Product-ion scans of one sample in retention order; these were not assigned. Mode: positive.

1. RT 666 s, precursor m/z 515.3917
strong (>30%): 515.391
medium (5-30%): 134.963 151.935 181.004 190.998 197.967 211.012 261.888 282.896 295.785 300.893 308.792 321.859 385.022 401.750 402.689 406.764 412.719 422.705 489.012 495.167 497.355

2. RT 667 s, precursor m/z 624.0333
strong (>30%): 622.030
medium (5-30%): 477.989 540.005 558.015
weak (<5%): 331.955 393.969 413.976 455.986 475.993 624.035

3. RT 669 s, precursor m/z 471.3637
strong (>30%): 471.365
medium (5-30%): 134.975 135.118 142.008 151.993 189.124 198.952 216.043 220.055 237.046 248.054 250.137 292.158 297.119 306.968 309.992 356.200 377.832 381.756 383.720 384.721 413.159

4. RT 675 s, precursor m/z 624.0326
strong (>30%): 622.028
medium (5-30%): 477.988 540.005 558.013
weak (<5%): 393.969 415.975 455.987 475.991 624.037

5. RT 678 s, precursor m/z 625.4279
strong (>30%): 622.022 623.026
medium (5-30%): 477.984 539.999 541.004 558.009
weak (<5%): 289.937 331.948 351.955 393.965 413.973 415.969 455.980 457.975 475.989 478.983 622.136

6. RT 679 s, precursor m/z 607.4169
strong (>30%): 113.974 142.004 159.978 170.002 184.014 188.010 198.030 202.027 212.046 240.081 310.158 311.161 329.174 347.181
medium (5-30%): 127.994 129.970 185.021 216.040 226.064 308.134 312.164 348.184

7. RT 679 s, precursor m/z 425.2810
strong (>30%): 425.278
medium (5-30%): 93.075 97.970 141.019 147.056 158.997 165.013 173.008 188.998 191.007 196.998 201.022 210.032 267.174 295.190 296.189 299.186 313.201 314.204 328.223 331.214 381.254

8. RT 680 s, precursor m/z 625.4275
strong (>30%): 622.022 623.024
medium (5-30%): 393.964 477.982 539.999 541.000 558.007
weak (<5%): 287.948 289.937 310.154 331.948 413.971 415.968 455.985 475.988 559.010

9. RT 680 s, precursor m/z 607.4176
strong (>30%): 115.954 127.992 129.969 141.969 142.005 159.980 170.001 184.014 188.010 198.033 202.028 309.146 310.154 311.162 312.171 329.173 347.183
medium (5-30%): 113.979 139.988 179.017 254.096 328.177

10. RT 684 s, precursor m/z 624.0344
strong (>30%): 622.029
medium (5-30%): 477.988 540.005 558.016
weak (<5%): 331.952 393.969 413.976 415.971 455.986 475.992 541.008 624.033

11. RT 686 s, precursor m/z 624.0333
strong (>30%): 622.030
medium (5-30%): 477.989 540.004
weak (<5%): 331.953 393.970 413.975 415.971 455.986 475.992 558.015 624.033

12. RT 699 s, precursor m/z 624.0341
strong (>30%): 622.029
medium (5-30%): 477.989 540.006 558.016
weak (<5%): 331.953 351.957 393.970 413.977 415.971 455.988 475.993 541.009 624.030

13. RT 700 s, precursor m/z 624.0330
strong (>30%): 622.029
medium (5-30%): 477.988 540.004
weak (<5%): 331.952 393.972 413.975 415.970 455.987 475.993 541.011 558.014 624.033

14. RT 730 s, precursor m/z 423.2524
strong (>30%): 153.020 158.994 167.035 170.995 173.009 174.991 184.985 185.011 187.026 189.006 198.999 341.194 359.207
medium (5-30%): 116.973 131.000 140.996 156.980 176.987 181.050 187.006 199.025 213.043

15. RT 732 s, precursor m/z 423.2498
strong (>30%): 131.000 157.014 158.995 167.035 170.994 173.011 174.990 177.007 181.053 184.983 185.010 187.005 187.024 189.005 191.001 195.071 199.024 201.021 201.039 213.041 341.197 359.208

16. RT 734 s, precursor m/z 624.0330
strong (>30%): 622.029
medium (5-30%): 477.987 540.004 558.015
weak (<5%): 393.969 413.977 415.971 455.988 475.994 624.032

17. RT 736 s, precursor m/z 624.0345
strong (>30%): 622.029
medium (5-30%): 477.988 540.005 558.016
weak (<5%): 393.969 413.976 415.972 455.988 475.994 624.034

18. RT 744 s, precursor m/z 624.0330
strong (>30%): 622.029
medium (5-30%): 477.988 540.005 558.017
weak (<5%): 331.953 393.970 413.976 415.970 455.986 475.993 624.033

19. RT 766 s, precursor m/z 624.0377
strong (>30%): 622.035
medium (5-30%): 477.994 540.011
weak (<5%): 393.973 415.974 455.989 475.997 541.011 558.021 624.042

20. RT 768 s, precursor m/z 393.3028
strong (>30%): 149.025
medium (5-30%): 107.064 131.000 134.098 139.006 144.985 150.031 157.021 159.019 162.999 167.037 174.995 177.010 185.012 189.004 191.027 201.925 203.025 211.036 313.183 323.269 391.289

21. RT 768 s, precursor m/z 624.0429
strong (>30%): 622.040
medium (5-30%): 477.995 540.014 558.026
weak (<5%): 331.960 393.977 415.976 455.995 476.002 624.044

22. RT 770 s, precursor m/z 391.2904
strong (>30%): 149.027
medium (5-30%): 114.985 115.963 116.972 130.987 134.104 145.023 150.031 166.024 167.036 191.028 235.901 241.038 242.079 255.106 264.284 291.813 306.322 327.958 351.845 389.260 389.354

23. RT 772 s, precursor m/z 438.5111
strong (>30%): 438.510
medium (5-30%): 119.085 141.963 149.028 173.014 185.009 185.997 187.037 200.038 219.044 227.191 238.839 253.084 257.199 266.180 270.321 297.966 322.052 326.350 333.177 384.262 407.853

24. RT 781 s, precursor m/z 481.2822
strong (>30%): 481.283
medium (5-30%): 92.059 115.963 127.042 139.983 158.962 159.001 167.043 180.993 195.185 199.028 217.958 222.032 239.113 256.916 282.349 284.808 292.111 315.189 381.325 440.778 477.168

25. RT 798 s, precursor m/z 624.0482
strong (>30%): 622.044
medium (5-30%): 477.999 540.018
weak (<5%): 331.963 393.981 415.982 455.998 476.003 558.032 624.048

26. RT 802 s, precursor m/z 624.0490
strong (>30%): 622.046
medium (5-30%): 478.002 540.020
weak (<5%): 331.963 393.982 413.987 415.984 455.999 476.007 541.026 558.030 624.044

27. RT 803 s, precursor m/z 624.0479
strong (>30%): 622.045
medium (5-30%): 478.001 540.019 558.030
weak (<5%): 331.962 393.979 413.989 415.984 455.999 476.005 541.021 624.051

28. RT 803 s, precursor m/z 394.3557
strong (>30%): 394.354
medium (5-30%): 134.100 135.102 171.000 189.011 313.166 323.269
weak (<5%): 116.977 141.981 148.119 156.175 160.999 165.004 166.019 168.038 183.036 205.108 257.117 281.221 311.928 322.302 324.272

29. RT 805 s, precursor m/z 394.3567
strong (>30%): 394.356
medium (5-30%): 134.100 323.268
weak (<5%): 106.066 133.094 133.996 135.103 173.013 184.988 250.167 251.172 252.180 282.233 322.259 323.312 324.269

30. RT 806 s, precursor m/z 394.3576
strong (>30%): 394.357
medium (5-30%): 134.100
weak (<5%): 106.067 135.102 322.260 323.267 324.272

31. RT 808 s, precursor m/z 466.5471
strong (>30%): 466.543
medium (5-30%): 99.057 137.135 141.965 145.101 165.029 173.017 175.020 181.060 184.895 197.084 203.030 225.124 232.933 238.794 239.095 265.145 281.979 288.202 409.414 419.108 464.364

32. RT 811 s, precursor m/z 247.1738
strong (>30%): 124.090
medium (5-30%): 98.968 107.065 119.084 120.082 122.039 122.101 124.023 125.095 125.110 133.057 135.978 145.075 148.092 158.074 165.115 189.118 190.032 208.146 214.038 230.147 234.103

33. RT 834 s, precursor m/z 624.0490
strong (>30%): 622.046
medium (5-30%): 478.001 540.020 558.031
weak (<5%): 331.963 351.970 393.981 413.986 415.982 455.998 476.007 541.023 624.052

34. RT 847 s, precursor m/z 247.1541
strong (>30%): 107.056 124.081
medium (5-30%): 98.056 100.099 121.020 121.071 124.108 125.084 130.994 132.052 132.073 147.049 148.082 149.081 151.116 157.926 164.110 165.105 174.031 189.103 190.109 206.132

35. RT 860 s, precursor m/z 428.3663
strong (>30%): 428.365
medium (5-30%): 158.955 186.893
weak (<5%): 128.100 134.996 156.969 181.102 203.119 204.050 222.967 231.144 244.156 246.067 249.057 260.802 326.319 348.835 348.957 372.224 409.346 410.300 416.418

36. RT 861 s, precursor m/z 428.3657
strong (>30%): 428.368
medium (5-30%): 65.939 117.952 132.978 143.000 145.093 151.089 153.018 158.957 203.100 233.085 259.081 273.130 293.083 299.189 327.216 335.184 355.310 362.158 383.266 398.326 399.156

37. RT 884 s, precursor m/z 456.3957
strong (>30%): 456.395
medium (5-30%): 158.958 184.883 194.990 251.043 254.795 255.045 258.144 273.113 287.148 295.928 315.163 356.206 387.026 387.233 404.071 408.185 409.342 418.183 424.267 440.381 454.389

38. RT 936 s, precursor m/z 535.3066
strong (>30%): 533.475 535.306
medium (5-30%): 126.023 174.984 216.162 233.071 247.040 249.153 255.042 296.105 296.721 297.341 299.122 316.172 364.966 365.143 381.784 387.362 399.227 449.197 533.301 533.349

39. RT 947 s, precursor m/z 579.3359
strong (>30%): 579.335
medium (5-30%): 146.099 158.960 160.908 176.063 184.110 213.150 247.999 276.935 327.222 331.126 331.806 341.191 351.221 373.233 397.425 407.133 424.206 453.280 494.229 576.508 577.438

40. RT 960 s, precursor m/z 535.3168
strong (>30%): 535.320
medium (5-30%): 129.991 147.010 158.960 159.074 163.996 171.992 190.897 199.048 234.073 256.155 314.978 341.187 379.243 399.254 410.183 439.834 449.205 464.225 530.992 533.288 533.481

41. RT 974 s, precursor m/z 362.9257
strong (>30%): 158.966 226.952
medium (5-30%): 90.976 116.055 131.059 157.207 159.967 161.018 175.102 182.891 184.892 193.042 212.111 214.099 219.116 237.112 244.153 268.296 278.146 282.072 286.055 294.941

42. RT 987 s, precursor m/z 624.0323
strong (>30%): 622.029
medium (5-30%): 477.989 540.006 558.017
weak (<5%): 393.971 415.972 455.987 475.993 624.033

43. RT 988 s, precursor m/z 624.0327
strong (>30%): 622.028
medium (5-30%): 540.005
weak (<5%): 393.969 413.977 415.972 455.985 475.991 477.990 558.016 624.031

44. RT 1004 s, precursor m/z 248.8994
strong (>30%): 115.960
medium (5-30%): 113.963 124.086 132.902 133.968 134.988 143.883 144.920 148.087 149.072 167.920 168.935 174.902 180.892 184.929 185.909 185.928 190.926 196.874 202.868 202.891 248.896

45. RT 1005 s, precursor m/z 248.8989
strong (>30%): 115.959 133.971
medium (5-30%): 113.963 124.087 127.883 128.953 131.975 149.898 153.958 156.886 165.908 174.899 178.913 179.986 181.054 184.861 185.926 191.870 197.895 201.866 201.935 237.934

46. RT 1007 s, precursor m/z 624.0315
strong (>30%): 622.029
medium (5-30%): 477.988 540.005
weak (<5%): 393.969 413.976 455.986 475.991 558.014 624.031

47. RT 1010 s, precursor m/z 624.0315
strong (>30%): 622.028
medium (5-30%): 540.004
weak (<5%): 393.970 413.975 415.971 455.985 475.992 477.988 558.015 624.032

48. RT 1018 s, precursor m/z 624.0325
strong (>30%): 622.029
medium (5-30%): 540.005
weak (<5%): 331.953 393.970 413.975 415.971 455.986 475.993 477.988 558.015 624.032

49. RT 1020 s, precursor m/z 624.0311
strong (>30%): 622.029
medium (5-30%): 477.988 540.004
weak (<5%): 393.970 413.975 455.986 475.992 558.015 624.031

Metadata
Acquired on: maXis
Method: aqueous extract, maXis
Run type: blank
Title: Human dataset
Tags: Human, Gastrointestinal tract
